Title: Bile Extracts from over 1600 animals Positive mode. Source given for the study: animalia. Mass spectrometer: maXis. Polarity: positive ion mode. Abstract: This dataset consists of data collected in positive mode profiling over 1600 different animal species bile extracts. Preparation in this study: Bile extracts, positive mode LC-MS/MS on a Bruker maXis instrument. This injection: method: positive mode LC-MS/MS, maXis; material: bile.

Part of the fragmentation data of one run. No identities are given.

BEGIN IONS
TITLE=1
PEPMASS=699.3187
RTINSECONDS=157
146.9806 8
203.0445 11
279.0871 7
301.0663 10
321.1431 19
421.1356 6
421.2287 100
422.2382 22
423.2241 7
423.2527 6
END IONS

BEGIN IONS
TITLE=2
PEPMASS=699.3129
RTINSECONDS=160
146.9770 9
184.0734 3
279.0938 7
301.0227 3
301.0692 6
321.1483 28
421.1126 5
421.2304 100
422.2290 23
423.0679 5
END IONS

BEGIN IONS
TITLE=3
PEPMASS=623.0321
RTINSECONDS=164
331.9508 14
393.9674 23
413.9771 17
415.9743 16
455.9867 21
475.9931 24
477.9901 45
540.0049 100
558.0185 40
623.0309 90
END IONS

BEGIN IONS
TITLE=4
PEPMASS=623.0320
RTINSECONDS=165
331.9515 13
393.9693 25
413.9755 15
415.9740 17
455.9861 23
475.9937 27
477.9876 41
540.0052 100
558.0171 35
623.0325 99
END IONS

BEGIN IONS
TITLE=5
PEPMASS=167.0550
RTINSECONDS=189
133.0109 57
133.0363 16
151.0254 100
167.0519 52
END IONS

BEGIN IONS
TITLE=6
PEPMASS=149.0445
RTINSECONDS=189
98.9798 17
103.9695 19
114.9728 27
115.0045 57
133.0133 100
END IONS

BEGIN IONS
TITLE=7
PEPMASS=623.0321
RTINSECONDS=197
331.9515 12
393.9719 23
413.9745 14
415.9731 16
455.9876 20
475.9938 22
477.9888 40
540.0049 100
558.0162 32
623.0313 88
END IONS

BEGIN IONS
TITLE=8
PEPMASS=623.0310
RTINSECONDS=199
393.9705 22
413.9755 14
415.9738 15
455.9882 19
475.9940 19
477.9890 38
540.0055 100
541.0067 12
558.0175 35
623.0317 96
END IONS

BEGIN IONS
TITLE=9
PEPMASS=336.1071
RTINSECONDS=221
214.1080 21
226.0736 18
227.0759 28
229.1344 28
241.0945 35
242.1032 59
256.1129 19
257.1281 100
258.1281 16
284.1100 18
END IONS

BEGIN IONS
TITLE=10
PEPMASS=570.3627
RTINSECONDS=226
96.0463 13
136.0791 10
144.0659 18
162.0762 100
163.0794 15
184.0723 46
267.1051 9
355.2667 22
356.2681 17
516.1825 12
END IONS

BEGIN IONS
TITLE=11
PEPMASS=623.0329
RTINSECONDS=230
393.9691 23
413.9747 12
415.9711 13
455.9870 18
475.9951 22
477.9901 36
540.0069 100
541.0115 14
558.0177 29
623.0320 92
END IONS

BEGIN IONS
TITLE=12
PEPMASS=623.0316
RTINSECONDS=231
331.9537 12
393.9697 22
413.9789 17
415.9716 15
455.9868 23
475.9938 25
477.9893 37
540.0071 100
558.0167 29
623.0338 83
END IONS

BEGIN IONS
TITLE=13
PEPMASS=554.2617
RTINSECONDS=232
148.0051 60
383.2765 58
383.3006 54
401.3033 45
429.2593 36
459.2961 57
477.3210 100
500.2006 43
518.2236 56
536.2271 49
END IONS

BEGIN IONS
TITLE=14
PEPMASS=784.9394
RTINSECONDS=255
337.2520 16
462.2648 91
463.2686 28
480.2765 38
481.2787 12
498.2856 23
502.2591 11
520.2690 21
538.2794 100
539.2841 32
END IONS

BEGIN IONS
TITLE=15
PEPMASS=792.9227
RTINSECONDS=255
337.2531 21
462.2653 100
463.2676 29
464.2654 10
480.2770 35
481.2801 12
498.2845 20
500.2081 14
520.2659 10
538.2800 20
END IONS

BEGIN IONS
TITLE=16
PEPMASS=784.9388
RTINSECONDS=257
337.2528 17
462.2675 97
463.2707 32
480.2754 38
481.2786 12
498.2879 24
520.2689 20
538.2800 100
539.2833 28
540.2808 11
END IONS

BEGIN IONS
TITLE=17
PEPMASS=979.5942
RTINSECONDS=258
337.2530 16
410.2648 9
428.2785 9
446.2861 18
462.2663 100
463.2698 27
464.2934 14
480.2787 35
481.2751 10
498.2841 18
END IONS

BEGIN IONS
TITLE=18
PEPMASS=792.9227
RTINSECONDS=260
275.1065 12
337.2511 17
462.2647 100
463.2731 22
480.2761 34
481.2806 12
498.2837 22
500.2087 10
538.2835 33
539.2792 9
END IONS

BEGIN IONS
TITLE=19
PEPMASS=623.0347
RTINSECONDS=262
331.9554 13
393.9706 24
413.9769 15
415.9711 12
455.9893 19
475.9951 23
477.9897 40
540.0058 100
558.0163 33
623.0324 89
END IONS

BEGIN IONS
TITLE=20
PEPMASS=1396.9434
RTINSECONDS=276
412.2828 14
430.2937 35
431.2968 8
448.3040 30
449.3046 9
466.3153 100
467.3190 28
931.6296 22
932.6378 12
933.6240 5
END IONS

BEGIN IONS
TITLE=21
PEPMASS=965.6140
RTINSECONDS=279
337.2515 20
412.2831 100
413.2866 30
430.2935 68
431.2976 19
448.3028 23
449.3060 7
464.2809 21
466.3139 26
467.3182 7
END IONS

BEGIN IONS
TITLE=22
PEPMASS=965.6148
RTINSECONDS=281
337.2516 19
412.2828 100
413.2862 30
430.2930 66
431.2972 17
448.3042 23
449.3066 6
464.2819 20
466.3141 24
467.3153 8
END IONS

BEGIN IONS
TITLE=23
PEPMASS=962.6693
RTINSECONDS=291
337.2511 31
412.2839 25
426.2964 100
427.3003 37
430.2951 15
444.3092 54
445.3126 19
462.3198 22
480.3297 39
502.3153 22
END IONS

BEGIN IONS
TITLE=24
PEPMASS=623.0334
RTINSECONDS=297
331.9528 16
393.9698 25
413.9773 14
415.9706 15
455.9875 23
475.9921 22
477.9879 46
540.0063 100
558.0171 31
623.0317 94
END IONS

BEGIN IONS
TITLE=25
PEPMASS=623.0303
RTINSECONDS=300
331.9530 12
393.9690 19
413.9738 17
415.9766 14
455.9868 19
475.9934 20
477.9898 39
540.0057 100
558.0118 33
623.0285 89
END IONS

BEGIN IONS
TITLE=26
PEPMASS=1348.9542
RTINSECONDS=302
414.2984 62
415.3027 18
432.3092 100
433.3125 29
434.3155 4
450.3196 78
451.3230 22
899.6358 28
900.6396 17
901.6439 5
END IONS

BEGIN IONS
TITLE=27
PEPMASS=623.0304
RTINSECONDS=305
393.9679 20
413.9766 14
415.9713 12
455.9876 20
475.9955 23
477.9879 37
540.0052 100
541.0154 13
558.0192 31
623.0317 92
END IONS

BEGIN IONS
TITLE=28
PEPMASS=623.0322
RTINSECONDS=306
331.9531 17
393.9706 26
413.9713 16
415.9706 15
455.9880 17
475.9928 28
477.9885 40
540.0050 100
558.0135 35
623.0331 97
END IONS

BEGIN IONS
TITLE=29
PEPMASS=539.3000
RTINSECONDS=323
125.0039 5
148.0071 5
184.0728 37
439.3193 4
441.2375 6
441.3324 100
442.3363 36
457.3239 5
459.3430 28
460.3502 8
END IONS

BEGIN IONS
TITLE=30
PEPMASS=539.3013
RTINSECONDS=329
146.9804 4
184.0733 32
335.2577 3
441.3333 26
442.3345 10
459.3422 100
460.3474 33
461.3572 5
477.3479 3
481.2305 15
END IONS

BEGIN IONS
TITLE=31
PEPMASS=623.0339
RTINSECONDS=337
331.9538 14
393.9710 22
413.9760 16
415.9719 13
455.9879 21
475.9960 20
477.9901 33
540.0051 81
558.0126 27
623.0316 100
END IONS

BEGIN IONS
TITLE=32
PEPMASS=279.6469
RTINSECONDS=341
104.1105 15
124.9975 14
149.0185 13
181.0260 14
184.0736 100
190.9644 8
216.9781 23
219.1723 7
228.9704 8
240.0996 51
END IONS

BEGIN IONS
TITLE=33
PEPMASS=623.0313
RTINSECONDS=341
393.9706 25
413.9744 14
415.9701 13
455.9879 23
475.9946 30
477.9902 37
540.0042 100
541.0125 13
558.0185 40
623.0307 87
END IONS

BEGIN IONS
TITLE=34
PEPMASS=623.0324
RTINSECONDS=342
393.9711 24
413.9757 17
415.9698 12
455.9892 19
475.9923 26
477.9891 40
540.0040 100
541.0094 15
558.0140 33
623.0317 96
END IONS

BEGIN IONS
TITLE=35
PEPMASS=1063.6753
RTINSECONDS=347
104.1069 28
184.0733 100
496.3380 33
518.3181 22
520.3387 48
544.3378 47
545.3427 16
566.3229 20
568.3393 47
569.3424 15
END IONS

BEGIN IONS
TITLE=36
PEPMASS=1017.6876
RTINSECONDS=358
104.1058 10
184.0729 100
185.0770 6
459.2481 4
496.3375 52
497.3407 12
518.3210 9
522.3524 35
523.3526 10
1017.6907 6
END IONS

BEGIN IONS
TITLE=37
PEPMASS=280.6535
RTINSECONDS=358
104.1076 22
124.9998 31
149.0147 12
181.0250 23
184.0738 100
185.0780 9
190.9612 10
216.9748 13
228.9813 8
240.0978 57
END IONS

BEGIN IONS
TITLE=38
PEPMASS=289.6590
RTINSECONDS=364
104.1029 18
149.0104 22
181.0238 20
184.0700 71
214.9382 45
237.9925 15
240.0990 81
256.0029 100
270.9620 27
274.0036 46
END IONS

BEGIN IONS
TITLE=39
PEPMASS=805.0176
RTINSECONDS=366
104.1049 47
184.0677 28
485.2669 42
486.2595 12
518.3163 6
522.3477 14
544.2123 8
544.3311 100
545.3459 37
546.3287 6
END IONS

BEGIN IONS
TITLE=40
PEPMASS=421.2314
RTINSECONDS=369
100.1127 6
141.0872 6
146.9817 58
184.0727 24
203.0440 13
221.0556 66
222.0518 6
240.0984 8
321.1456 77
421.2313 100
END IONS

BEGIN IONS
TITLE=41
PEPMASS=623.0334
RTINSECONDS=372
331.9503 14
393.9704 23
413.9770 17
415.9736 19
455.9874 23
475.9963 25
477.9873 42
540.0055 100
558.0187 36
623.0334 93
END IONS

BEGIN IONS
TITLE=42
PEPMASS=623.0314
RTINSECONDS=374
331.9505 10
393.9643 22
413.9794 14
415.9739 13
455.9867 20
475.9924 20
477.9896 34
540.0065 100
558.0142 28
623.0328 94
END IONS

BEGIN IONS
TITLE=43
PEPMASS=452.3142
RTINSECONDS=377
105.0715 6
121.0879 6
184.0681 9
201.1608 6
215.1799 6
280.2996 100
281.2932 17
298.3132 16
339.2719 6
414.3036 10
END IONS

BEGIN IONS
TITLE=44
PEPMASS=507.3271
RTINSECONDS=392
127.0297 2
155.0652 2
167.9791 3
171.0567 2
184.0739 14
342.3175 2
381.1881 3
449.2576 3
461.2691 3
507.3270 100
END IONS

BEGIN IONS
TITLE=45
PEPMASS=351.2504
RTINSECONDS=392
95.0840 4
124.9989 12
184.0736 100
185.0759 6
195.1033 4
264.2671 44
265.2692 11
349.1901 4
351.2480 6
END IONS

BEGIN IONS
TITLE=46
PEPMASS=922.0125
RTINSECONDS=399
184.0695 32
301.1400 13
302.1378 6
518.3194 5
542.4915 11
666.4819 6
725.5388 7
726.5663 8
790.0121 5
922.0100 100
END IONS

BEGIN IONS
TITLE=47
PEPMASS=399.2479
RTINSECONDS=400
98.9856 66
143.0175 31
151.9837 40
159.1054 26
184.0757 97
199.0739 45
213.1362 25
256.0013 78
311.2981 100
339.1660 27
END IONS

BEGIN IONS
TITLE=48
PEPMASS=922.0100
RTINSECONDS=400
179.0325 4
184.0749 8
204.0917 6
301.1383 12
337.2687 6
366.1761 4
565.9345 5
666.4792 7
725.5502 8
922.0169 100
END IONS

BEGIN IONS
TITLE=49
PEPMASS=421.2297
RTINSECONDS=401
141.0905 7
146.9821 57
184.0718 27
203.0441 27
221.0536 46
222.0605 7
321.1455 85
322.1425 7
322.1621 7
421.2309 100
END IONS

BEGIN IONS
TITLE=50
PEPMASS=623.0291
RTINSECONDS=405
184.0737 18
393.9677 26
413.9753 15
415.9747 12
455.9886 19
475.9999 20
477.9828 39
540.0077 100
558.0173 37
623.0326 92
END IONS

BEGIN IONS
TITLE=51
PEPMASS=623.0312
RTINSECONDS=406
184.0741 16
393.9663 24
413.9741 19
455.9879 22
475.9942 27
477.9879 43
540.0040 100
541.0099 14
558.0143 34
623.0292 93
END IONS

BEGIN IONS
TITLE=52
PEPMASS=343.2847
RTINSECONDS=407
121.1033 7
184.0280 8
184.0704 100
185.0790 11
247.0898 9
250.2560 11
264.2713 55
265.2664 10
341.2305 10
341.2656 8
END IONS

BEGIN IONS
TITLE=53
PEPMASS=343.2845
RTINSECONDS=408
159.1234 7
184.0139 10
184.0731 100
185.0747 6
264.2684 78
265.2609 10
301.1475 7
327.0783 14
341.2253 6
341.2652 11
END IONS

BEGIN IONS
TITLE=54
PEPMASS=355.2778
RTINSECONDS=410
124.9990 24
184.0711 100
185.0767 12
186.0752 7
189.0478 6
264.2670 18
265.2744 16
266.2674 6
329.2005 5
355.2740 28
END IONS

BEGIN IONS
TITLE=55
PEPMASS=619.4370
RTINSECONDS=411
165.0912 21
393.9689 26
413.9714 20
415.9727 19
455.9866 22
475.9920 23
477.9922 43
540.0049 100
558.0186 34
619.4378 98
END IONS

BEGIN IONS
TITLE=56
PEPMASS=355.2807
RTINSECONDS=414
95.0841 4
109.0990 6
125.0002 8
184.0719 43
185.0756 4
245.2263 5
264.2666 11
265.2689 8
337.2748 4
355.2795 100
END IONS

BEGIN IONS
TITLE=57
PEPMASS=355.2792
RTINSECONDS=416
124.9967 10
184.0264 8
184.0710 100
185.0755 22
219.0110 4
264.2581 16
265.2753 27
266.2798 7
317.1821 7
355.2766 72
END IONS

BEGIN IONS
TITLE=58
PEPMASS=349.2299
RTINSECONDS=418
97.1080 7
111.1209 7
124.9977 20
135.1195 8
184.0497 18
184.0740 100
264.2664 68
278.2933 10
279.2825 7
347.2919 7
END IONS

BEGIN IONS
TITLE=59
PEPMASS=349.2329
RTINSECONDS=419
98.9805 8
124.9978 17
129.0515 4
164.1499 4
184.0710 100
264.2686 50
278.2901 9
347.1960 6
349.2317 11
END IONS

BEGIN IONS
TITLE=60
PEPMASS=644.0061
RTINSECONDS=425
167.0369 4
184.0710 8
264.2674 5
299.1972 4
331.2245 100
332.2273 25
333.2381 4
334.2078 3
335.1880 4
335.2537 38
END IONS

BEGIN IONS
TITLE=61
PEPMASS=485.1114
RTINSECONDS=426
184.0732 3
223.0575 3
225.0458 6
225.0605 6
227.0371 6
228.0356 3
299.0667 2
300.0572 3
301.0482 5
485.1105 100
END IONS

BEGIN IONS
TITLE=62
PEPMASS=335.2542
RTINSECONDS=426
195.0898 6
224.1281 100
225.1286 13
END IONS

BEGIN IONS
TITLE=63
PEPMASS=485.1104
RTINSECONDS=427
184.0709 8
223.0646 4
224.0575 4
225.0383 8
226.0436 8
227.0365 7
299.0634 4
300.0616 6
301.0587 8
485.1131 100
END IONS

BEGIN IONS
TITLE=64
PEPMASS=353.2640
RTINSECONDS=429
125.0011 15
184.0722 100
185.0674 6
264.2667 50
265.2718 8
END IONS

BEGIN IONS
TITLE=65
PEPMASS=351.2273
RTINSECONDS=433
125.0006 16
179.1122 4
184.0215 3
184.0715 100
185.0793 8
264.2690 33
265.2719 5
278.2832 3
349.2063 8
END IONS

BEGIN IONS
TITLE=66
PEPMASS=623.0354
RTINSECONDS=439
393.9659 22
413.9680 18
415.9705 17
455.9847 23
475.9895 24
477.9895 46
540.0082 99
541.0070 16
558.0163 36
623.0335 100
END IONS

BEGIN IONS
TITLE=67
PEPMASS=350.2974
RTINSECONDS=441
124.9836 4
125.0023 4
184.0730 100
185.0848 6
250.2610 4
256.2635 4
264.2668 46
265.2681 13
278.2823 6
350.2940 19
END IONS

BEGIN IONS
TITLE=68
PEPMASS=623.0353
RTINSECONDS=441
331.9548 17
393.9691 22
415.9711 14
455.9864 19
475.9958 19
477.9876 36
540.0070 100
541.0247 11
558.0169 33
623.0314 91
END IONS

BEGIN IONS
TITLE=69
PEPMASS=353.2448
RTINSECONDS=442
124.9978 11
184.0736 100
185.0736 6
264.2680 36
265.2737 10
END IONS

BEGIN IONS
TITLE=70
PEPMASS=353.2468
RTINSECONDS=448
98.9833 5
125.0020 7
184.0729 100
185.0501 5
185.0792 8
264.2324 5
264.2682 31
265.2303 4
265.2700 13
266.2662 4
END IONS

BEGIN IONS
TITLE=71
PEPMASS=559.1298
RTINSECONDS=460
223.0656 3
225.0451 4
226.0451 1
227.0387 2
287.0075 2
299.0654 2
300.0616 2
301.0575 3
357.0668 2
559.1290 100
END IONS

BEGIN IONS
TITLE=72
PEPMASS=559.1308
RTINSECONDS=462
223.0619 3
224.0643 2
225.0437 4
227.0349 3
285.0146 2
299.0635 2
301.0573 4
357.0632 3
358.0677 2
559.1301 100
END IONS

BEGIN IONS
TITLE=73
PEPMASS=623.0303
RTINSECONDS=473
331.9562 14
393.9709 26
415.9692 13
455.9897 20
475.9930 25
477.9937 36
540.0038 93
541.0034 15
558.0175 36
623.0312 100
END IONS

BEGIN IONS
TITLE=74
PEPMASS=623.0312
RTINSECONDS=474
331.9557 16
393.9672 27
413.9775 15
415.9716 18
455.9846 17
475.9901 25
477.9890 49
540.0089 100
558.0193 49
623.0344 93
END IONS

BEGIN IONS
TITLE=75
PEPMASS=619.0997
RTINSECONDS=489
264.2639 17
331.9456 12
351.9599 12
393.9690 26
455.9868 19
475.9959 21
477.9877 40
540.0045 100
558.0170 24
619.0967 73
END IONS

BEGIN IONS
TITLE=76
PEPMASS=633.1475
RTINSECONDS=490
223.0641 1
225.0570 1
264.2703 1
285.0099 1
299.0592 1
301.0593 1
356.0703 1
357.0659 2
361.0230 1
633.1476 100
END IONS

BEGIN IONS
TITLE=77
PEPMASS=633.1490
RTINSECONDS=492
223.0633 1
225.0422 1
264.2686 2
299.0599 1
300.0650 1
301.0557 1
356.0633 1
357.0639 1
358.0657 1
633.1483 100
END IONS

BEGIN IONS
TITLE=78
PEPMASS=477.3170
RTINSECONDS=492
125.0583 16
135.0413 10
153.0558 43
171.0622 100
172.0700 16
305.1669 16
365.1919 43
366.1930 8
417.2994 23
477.3232 58
END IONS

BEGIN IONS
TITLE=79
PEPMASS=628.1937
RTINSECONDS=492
167.0529 21
223.0634 52
225.0419 52
285.0156 39
299.0632 90
300.0527 23
355.0709 100
356.0713 54
357.0729 25
359.0343 31
END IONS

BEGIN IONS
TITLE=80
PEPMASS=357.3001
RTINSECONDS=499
125.0014 13
184.0711 100
185.0637 7
264.2277 12
264.2659 90
265.2664 10
284.2873 7
355.1761 6
355.2231 9
355.2809 6
END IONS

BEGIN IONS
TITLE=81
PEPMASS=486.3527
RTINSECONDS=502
146.9843 4
158.9613 4
184.8994 5
244.0932 4
262.1028 23
374.1438 4
374.2261 74
375.2206 15
484.4609 6
486.3533 100
END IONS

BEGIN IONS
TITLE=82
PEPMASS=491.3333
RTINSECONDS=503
158.9570 7
184.0678 4
216.9207 5
267.0793 5
379.1475 7
379.2049 32
380.2205 5
489.3240 4
489.3817 5
491.3309 100
END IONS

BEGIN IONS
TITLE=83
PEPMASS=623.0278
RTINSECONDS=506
331.9469 11
393.9738 22
413.9790 15
415.9751 16
455.9820 17
475.9940 29
477.9857 42
540.0046 100
558.0128 27
623.0299 97
END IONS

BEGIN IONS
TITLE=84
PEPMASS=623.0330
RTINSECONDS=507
289.9478 18
331.9492 22
393.9711 23
415.9643 21
455.9853 29
475.9990 18
477.9890 44
540.0044 100
558.0139 31
623.0317 93
END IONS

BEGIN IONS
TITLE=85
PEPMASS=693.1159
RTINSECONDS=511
135.0014 2
158.9667 2
184.0719 24
185.0787 3
200.9566 2
216.9184 4
226.9509 5
560.2645 3
690.5490 1
693.1166 100
END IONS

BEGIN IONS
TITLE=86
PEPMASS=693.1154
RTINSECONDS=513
184.0731 21
185.0740 4
216.9196 4
218.9163 2
226.9455 5
251.0652 2
251.0903 6
691.4399 4
691.5000 2
693.1197 100
END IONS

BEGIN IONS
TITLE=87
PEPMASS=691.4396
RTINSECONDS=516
184.0733 88
251.0933 45
269.1001 69
287.0032 21
359.0237 21
361.0055 22
361.0340 23
362.0339 22
631.4082 31
691.4354 100
END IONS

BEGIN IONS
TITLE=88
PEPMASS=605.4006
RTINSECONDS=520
200.9488 23
207.0667 20
225.0746 100
433.2438 12
490.3098 34
545.3922 11
546.3882 11
602.4189 23
603.4460 46
605.3973 83
END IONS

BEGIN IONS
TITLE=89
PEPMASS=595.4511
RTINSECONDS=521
110.0467 2
184.8938 3
200.9597 4
252.8733 3
255.1545 4
313.1610 3
313.1955 8
314.1977 3
593.4307 3
595.4543 100
END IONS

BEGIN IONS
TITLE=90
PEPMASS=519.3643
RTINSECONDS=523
167.0551 14
184.0724 13
237.1477 12
239.0993 10
299.0583 22
407.2355 47
408.2378 20
517.3075 11
517.3781 59
519.3578 100
END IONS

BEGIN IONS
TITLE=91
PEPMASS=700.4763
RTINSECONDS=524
184.0735 100
185.0748 6
226.9519 10
256.1285 7
320.1501 19
355.0669 6
359.0218 6
528.3419 6
640.4559 10
700.4750 45
END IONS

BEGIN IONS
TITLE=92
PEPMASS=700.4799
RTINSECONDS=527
124.9962 5
184.0740 100
185.0770 6
226.9473 12
256.1336 7
274.1453 5
302.1362 6
320.1374 7
589.3605 6
640.4692 5
END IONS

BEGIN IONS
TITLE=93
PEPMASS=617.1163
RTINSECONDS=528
218.9187 4
223.0539 4
226.9519 5
390.1795 5
502.3115 21
503.3264 4
560.2709 4
614.4397 32
615.4419 22
617.1189 100
END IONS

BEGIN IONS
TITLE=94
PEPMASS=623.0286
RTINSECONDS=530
226.9467 16
331.9584 15
393.9658 18
415.9724 16
455.9830 23
475.9935 23
477.9940 34
540.0034 100
558.0181 24
623.0316 83
END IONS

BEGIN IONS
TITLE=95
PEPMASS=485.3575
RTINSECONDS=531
184.8865 7
216.9132 5
226.9463 8
467.2349 4
485.3581 100
END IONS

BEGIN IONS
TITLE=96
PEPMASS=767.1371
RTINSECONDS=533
146.9709 2
158.9620 4
184.0731 19
185.0755 3
189.1669 2
200.9306 2
226.9483 9
339.2707 2
464.2780 3
767.1332 100
END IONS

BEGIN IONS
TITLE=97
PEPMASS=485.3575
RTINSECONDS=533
184.8619 6
184.8845 7
208.8905 6
216.9220 7
283.2673 6
348.2207 6
455.3057 10
455.3457 16
456.3771 7
485.3595 100
END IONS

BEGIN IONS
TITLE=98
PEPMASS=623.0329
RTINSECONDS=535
216.9230 16
226.9524 22
393.9696 21
455.9912 22
475.9904 25
477.9763 41
540.0081 98
541.0073 20
558.0215 30
623.0280 100
END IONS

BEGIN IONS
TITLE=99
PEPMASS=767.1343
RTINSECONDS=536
145.1008 2
146.9763 1
184.0656 6
200.9519 3
216.9231 2
226.9503 6
244.9817 3
420.0138 2
749.1320 2
767.1351 100
END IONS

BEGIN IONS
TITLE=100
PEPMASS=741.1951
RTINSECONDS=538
167.0551 45
225.0429 29
239.0934 37
299.0606 100
300.0605 24
301.0583 14
355.0656 15
359.0266 52
360.0293 15
415.0334 14
END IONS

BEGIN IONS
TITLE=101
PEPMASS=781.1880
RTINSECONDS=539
184.0726 1
299.0596 1
300.0593 1
355.0676 1
356.0687 1
357.0628 1
359.0280 1
781.1871 100
END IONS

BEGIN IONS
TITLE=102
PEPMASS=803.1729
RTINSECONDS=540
184.0722 100
185.0780 8
285.0390 8
359.0538 16
467.0981 28
468.1051 11
541.1197 26
542.1207 13
543.1204 10
615.1428 6
END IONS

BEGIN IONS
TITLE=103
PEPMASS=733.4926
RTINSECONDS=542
184.0735 100
185.0741 10
200.9502 5
216.9205 5
226.9471 4
261.0782 4
279.0858 11
297.0895 11
673.4728 7
730.5211 7
END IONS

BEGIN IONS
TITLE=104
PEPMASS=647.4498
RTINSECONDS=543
135.0050 4
213.0755 10
216.9180 4
264.2638 3
270.9631 3
423.1977 5
535.3281 29
536.3265 10
537.3333 7
647.4500 100
END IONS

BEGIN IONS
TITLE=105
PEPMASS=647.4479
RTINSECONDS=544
213.0767 9
226.9520 5
423.1978 5
477.3105 5
535.2706 5
535.3246 30
536.3289 8
537.3343 5
578.5016 5
647.4501 100
END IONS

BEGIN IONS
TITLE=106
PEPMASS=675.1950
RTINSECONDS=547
158.9611 11
200.9495 36
216.9240 14
226.9516 11
270.9783 9
336.9234 7
355.0720 9
357.0762 7
672.6417 6
675.1877 100
END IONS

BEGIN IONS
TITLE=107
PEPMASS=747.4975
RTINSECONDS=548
184.0724 25
200.9548 18
205.0840 18
251.0886 66
269.1038 71
575.3650 17
687.4949 15
744.5325 21
745.5247 17
747.5079 100
END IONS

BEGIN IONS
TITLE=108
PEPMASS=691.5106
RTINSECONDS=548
158.9654 11
200.9485 10
216.9261 35
218.9221 7
226.9512 35
352.8954 7
411.2533 9
412.2544 8
689.4786 6
691.5069 100
END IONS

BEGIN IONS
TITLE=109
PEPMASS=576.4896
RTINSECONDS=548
134.9973 25
226.9500 13
237.1471 29
244.8530 13
295.1834 100
296.2036 21
511.2935 17
535.2582 16
535.4022 20
576.4811 51
END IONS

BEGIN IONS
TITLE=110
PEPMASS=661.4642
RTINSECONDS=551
179.0688 7
207.0664 8
225.0737 50
226.0779 6
243.0857 5
377.1864 7
489.3155 11
549.3400 17
601.4371 18
661.4645 100
END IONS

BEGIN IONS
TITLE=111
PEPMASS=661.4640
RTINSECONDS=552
207.0652 11
225.0750 61
226.0771 6
489.3186 16
549.3356 17
550.3398 7
601.4410 20
602.4505 8
658.4990 11
661.4625 100
END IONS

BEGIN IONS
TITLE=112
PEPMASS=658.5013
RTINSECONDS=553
207.0672 13
225.0750 100
377.1873 10
437.2129 10
489.3188 23
546.3754 20
549.3375 38
601.4454 42
656.4749 10
658.5021 49
END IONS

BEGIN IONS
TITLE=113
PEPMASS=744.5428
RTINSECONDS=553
184.0763 29
205.0870 27
251.0876 94
269.0976 31
421.2410 14
632.4129 13
684.5262 13
688.5182 14
742.5054 27
744.5453 100
END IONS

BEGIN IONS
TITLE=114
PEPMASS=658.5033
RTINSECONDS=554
207.0636 15
225.0758 78
226.0812 8
377.1958 8
489.3169 14
546.3768 22
549.3409 18
601.4365 19
656.4891 9
658.5000 100
END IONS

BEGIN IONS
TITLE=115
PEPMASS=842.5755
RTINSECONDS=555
100.1115 17
184.0732 24
226.9527 11
300.1566 10
346.1603 35
364.1762 14
670.3936 9
782.5605 11
841.0219 8
842.5735 100
END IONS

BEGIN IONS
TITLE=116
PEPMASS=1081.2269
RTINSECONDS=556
167.0414 1
226.9274 1
226.9514 2
299.0658 2
301.1676 1
356.0723 1
357.0285 1
432.0865 1
563.0871 1
1081.2318 100
END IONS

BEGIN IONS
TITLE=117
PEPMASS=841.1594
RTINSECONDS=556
100.1103 5
184.0749 5
226.9584 4
346.1691 9
730.4467 2
782.5577 4
783.5775 3
837.6138 2
839.2166 2
841.1567 100
END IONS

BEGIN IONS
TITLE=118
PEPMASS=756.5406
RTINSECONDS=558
184.0734 13
256.1317 10
274.1444 6
320.1509 34
321.1556 9
584.3937 14
585.3990 7
644.4055 11
696.5225 18
756.5386 100
END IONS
